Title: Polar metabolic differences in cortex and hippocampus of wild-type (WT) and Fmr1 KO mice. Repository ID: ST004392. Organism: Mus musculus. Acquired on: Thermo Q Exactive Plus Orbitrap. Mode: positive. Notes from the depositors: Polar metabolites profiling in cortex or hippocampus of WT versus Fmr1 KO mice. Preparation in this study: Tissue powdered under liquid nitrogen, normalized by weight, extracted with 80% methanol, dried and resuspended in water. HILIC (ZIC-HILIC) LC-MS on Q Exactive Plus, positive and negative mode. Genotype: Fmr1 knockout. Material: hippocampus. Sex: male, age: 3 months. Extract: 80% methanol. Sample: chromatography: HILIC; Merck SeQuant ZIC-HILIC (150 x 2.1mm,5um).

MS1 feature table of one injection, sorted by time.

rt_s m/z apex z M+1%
269 400.244 6.9e4 - -
269 152.057 6.2e4 - -
269 185.100 6.2e4 - -
269 236.113 5.5e4 - -
269 182.081 5.3e4 - -
269 187.107 4.4e4 - -
271 100.112 4.9e5 - -
271 139.050 2.0e5 - -
271 112.062 1.3e5 - -
271 221.116 1.1e5 - -
271 178.131 6.6e4 - -
271 86.006 6.4e4 - -
271 199.108 6.3e4 - -
271 275.095 5.6e4 - -
271 106.087 5.5e4 - -
271 213.123 4.3e4 - -
271 221.074 4.2e4 - -
272 90.055 3.6e5 - -
272 220.129 1.7e5 - -
272 271.092 1.4e5 - -
272 203.111 1.4e5 - -
272 220.132 1.0e5 - -
272 238.107 9.4e4 - -
272 251.070 9.2e4 - -
272 114.055 7.7e4 - -
272 203.091 5.8e4 - -
272 347.149 5.5e4 - -
272 269.222 4.4e4 - -
274 91.055 4.9e5 - -
274 72.081 4.0e5 - -
274 159.076 1.1e5 - -
274 148.043 4.6e4 - -
274 231.111 4.1e4 - -
274 182.009 4.0e4 - -
274 274.274 3.7e4 - -
275 114.062 1.5e5 - -
275 160.097 1.2e5 - -
275 176.092 8.3e4 - -
275 228.123 8.2e4 - -
275 148.060 7.2e4 - -
